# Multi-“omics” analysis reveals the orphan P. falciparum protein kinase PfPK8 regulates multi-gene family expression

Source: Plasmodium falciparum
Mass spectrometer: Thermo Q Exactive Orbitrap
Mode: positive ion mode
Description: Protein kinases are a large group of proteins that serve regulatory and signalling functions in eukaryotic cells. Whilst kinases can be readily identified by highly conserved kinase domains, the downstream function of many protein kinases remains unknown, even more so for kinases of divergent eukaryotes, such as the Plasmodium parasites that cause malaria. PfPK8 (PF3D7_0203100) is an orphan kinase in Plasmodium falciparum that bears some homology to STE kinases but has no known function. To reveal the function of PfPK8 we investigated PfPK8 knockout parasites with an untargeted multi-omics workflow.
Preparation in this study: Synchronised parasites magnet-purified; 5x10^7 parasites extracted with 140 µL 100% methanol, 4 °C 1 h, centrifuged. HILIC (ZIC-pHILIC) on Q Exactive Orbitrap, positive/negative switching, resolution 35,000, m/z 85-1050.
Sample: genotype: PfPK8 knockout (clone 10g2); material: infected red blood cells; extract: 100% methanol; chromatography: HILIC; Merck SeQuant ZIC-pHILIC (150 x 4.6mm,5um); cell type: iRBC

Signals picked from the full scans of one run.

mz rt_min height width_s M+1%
244.154 10.04 2.4e5 15 -
137.035 10.05 1.1e6 11 -
923.396 10.05 6.9e5 3 -
231.170 10.08 3.9e5 9 -
200.097 10.10 6.4e5 7 -
228.269 10.10 3.8e5 21 -
250.188 10.10 2.7e5 7 -
148.060 10.10 1.7e5 7 -
166.050 10.12 2.4e5 29 -
213.099 10.13 7.4e5 14 -
277.062 10.13 7.0e5 9 -
284.222 10.13 2.4e5 7 -
406.353 10.13 2.4e5 6 -
104.071 10.13 2.2e5 11 -
131.118 10.13 2.0e5 18 -
302.124 10.15 1.2e6 13 -
138.043 10.15 1.1e6 10 -
299.712 10.15 2.7e5 8 -
137.055 10.18 1.0e6 4 -
216.159 10.18 2.3e5 12 -
331.756 10.18 2.1e5 5 -
1193.497 10.19 4.2e5 6 -
229.155 10.19 4.0e5 8 -
1074.445 10.19 4.0e5 7 -
217.108 10.19 3.6e5 42 -
279.159 10.19 2.6e5 30 -
111.044 10.19 2.4e5 6 -
880.380 10.21 6.5e5 9 -
715.355 10.22 2.8e5 16 -
816.702 10.22 2.3e5 10 -
402.267 10.24 4.7e5 12 -
277.230 10.26 2.4e5 5 -
116.071 10.26 2.0e5 7 -
104.107 10.27 1.6e5 4 -
235.689 10.29 7.2e5 17 -
167.090 10.30 1.3e6 15 -
477.112 10.30 1.3e6 5 -
240.134 10.30 1.2e6 7 -
88.075 10.30 5.4e5 11 -
762.598 10.30 5.1e5 15 -
1112.132 10.30 4.1e5 6 -
356.256 10.30 3.2e5 12 -
348.257 10.32 5.2e5 7 -
845.344 10.32 2.8e5 10 -
976.386 10.33 8.3e5 11 -
455.350 10.35 8.0e5 5 -
144.138 10.35 3.6e5 27 -
128.070 10.36 1.3e6 27 -
1193.164 10.36 8.4e5 13 -
341.764 10.36 6.6e5 9 -
146.081 10.36 6.2e5 8 -
250.119 10.36 5.7e5 14 -
284.164 10.36 5.3e5 17 -
113.107 10.36 3.3e5 11 -
148.060 10.36 3.0e5 7 -
392.287 10.39 8.4e5 13 -
161.096 10.39 3.7e5 8 -
239.002 10.41 1.4e6 21 -
1113.134 10.41 1.1e6 15 -
836.352 10.41 7.0e5 12 -
469.337 10.41 2.6e5 9 -
1112.467 10.44 8.2e5 8 -
1191.839 10.46 8.3e5 10 -
106.045 10.46 2.8e5 14 -
1193.498 10.47 8.8e5 8 -
957.400 10.47 3.4e5 11 -
835.852 10.49 1.2e6 13 -
1112.133 10.49 9.5e5 8 -
1033.435 10.49 9.4e5 16 -
119.299 10.50 1.2e6 23 -
1113.468 10.50 8.6e5 5 -
956.403 10.52 1.3e6 17 -
1271.197 10.52 7.5e5 15 -
105.933 10.52 7.4e5 19 -
1191.998 10.53 1.1e6 25 177
131.118 10.53 3.3e5 15 -
243.105 10.55 4.1e5 18 -
1112.801 10.56 1.3e6 15 31
1192.165 10.56 1.2e6 13 168
1033.103 10.56 1.1e6 10 -
152.037 10.56 1.1e6 5 -
451.196 10.58 3.7e5 13 -
113.107 10.58 2.9e5 11 -
478.280 10.59 9.4e5 9 -
284.164 10.61 3.4e5 9 -
356.255 10.63 6.0e5 3 -
235.689 10.64 5.2e5 7 -
696.538 10.66 1.0e6 18 -
475.222 10.66 8.5e5 8 -
846.397 10.66 8.4e5 8 22
231.170 10.66 6.4e5 4 -
239.015 10.67 1.1e6 5 -
455.217 10.67 9.5e5 17 -
228.179 10.67 5.9e5 267 -
238.115 10.69 1.2e6 16 -
250.119 10.69 3.8e5 6 -
166.086 10.69 3.6e5 23 -
977.381 10.70 6.4e5 8 -
171.149 10.72 9.9e5 49 -
239.206 10.72 9.0e5 4 -
239.010 10.72 8.6e5 5 -
240.083 10.72 6.2e5 5 -
240.142 10.72 5.0e5 7 -
146.980 10.72 4.5e5 5 -
234.133 10.72 3.3e5 3 -
697.540 10.72 3.2e5 103 -
228.269 10.72 2.7e5 22 -
258.279 10.72 2.6e5 19 -
340.216 10.73 5.3e5 14 -
370.151 10.73 2.9e5 9 -
786.599 10.73 2.6e5 24 -
515.161 10.75 1.1e6 10 19
739.284 10.75 6.5e5 9 -
238.616 10.75 4.1e5 7 -
678.348 10.75 3.9e5 8 41
343.173 10.75 2.0e5 4 -
499.242 10.77 4.3e5 8 -
244.154 10.77 4.1e5 116 -
507.186 10.77 4.0e5 10 -
327.206 10.77 2.4e5 9 -
192.138 10.77 1.9e5 8 -
760.584 10.78 7.8e5 60 -
788.614 10.78 5.9e5 52 -
787.668 10.78 3.3e5 15 -
300.203 10.78 2.6e5 40 -
409.211 10.78 2.3e5 6 -
257.149 10.78 1.8e5 9 -
369.227 10.78 1.8e5 8 -
815.699 10.80 1.0e6 45 -
144.982 10.80 9.1e5 89 -
622.286 10.80 8.8e5 10 30
813.684 10.80 7.7e5 69 -
271.319 10.80 5.0e5 58 -
556.265 10.80 4.9e5 10 23
762.598 10.80 4.6e5 52 -
747.573 10.80 3.9e5 108 -
211.593 10.80 3.7e5 13 -
276.119 10.80 3.5e5 15 -
791.561 10.80 2.6e5 62 -
790.628 10.80 2.4e5 24 -
216.159 10.80 2.4e5 43 -
817.706 10.80 2.1e5 15 -
206.139 10.80 1.6e5 24 -
171.113 10.81 8.4e5 110 -
529.169 10.81 2.2e5 8 -
423.180 10.81 2.2e5 11 -
241.154 10.81 1.8e5 34 -
177.091 10.81 1.8e5 12 -
253.120 10.81 1.5e5 11 -
515.224 10.81 1.4e5 8 -
362.155 10.81 1.3e5 13 -
161.096 10.83 3.8e5 12 -
171.102 10.83 2.6e5 132 -
279.059 10.83 2.0e5 8 -
343.190 10.83 1.8e5 17 -
194.085 10.83 1.8e5 31 -
132.965 10.83 1.7e5 5 -
264.200 10.83 1.5e5 9 -
130.159 10.83 1.3e5 4 -
261.144 10.85 1.3e6 16 13
761.588 10.85 4.2e5 57 -
469.339 10.85 3.5e5 179 -
734.569 10.85 2.8e5 24 -
463.217 10.85 2.8e5 15 -
244.263 10.85 2.3e5 15 -
340.717 10.85 2.2e5 6 -
332.182 10.85 1.8e5 10 -
302.565 10.85 1.4e5 5 -
282.191 10.85 1.3e5 7 -
422.178 10.86 8.8e5 14 -
132.110 10.86 8.7e5 8 -
718.538 10.86 8.6e5 129 48
400.182 10.86 7.0e5 10 -
814.687 10.86 5.1e5 52 -
816.703 10.86 4.7e5 61 -
307.044 10.86 3.4e5 12 -
221.092 10.86 3.3e5 13 -
789.617 10.86 3.3e5 18 -
744.553 10.86 3.0e5 70 -
291.070 10.86 2.9e5 11 -
212.074 10.86 2.7e5 11 -
453.277 10.86 1.8e5 9 -
297.145 10.86 1.7e5 13 -
732.552 10.86 1.7e5 47 -
644.268 10.86 1.5e5 12 -
236.190 10.86 1.3e5 6 -
132.117 10.88 4.4e5 8 -
599.400 10.88 2.6e5 86 -
132.120 10.88 2.4e5 9 -
283.070 10.88 2.3e5 8 -
156.077 10.88 1.6e5 33 -
213.178 10.88 1.2e5 16 -
203.103 10.88 1.1e5 7 -
169.086 10.89 3.3e5 173 -
366.187 10.89 2.5e5 11 -
190.107 10.89 2.2e5 44 -
511.287 10.89 2.0e5 15 -
100.112 10.89 1.9e5 8 -
407.172 10.89 1.7e5 16 -
546.302 10.89 1.6e5 13 -
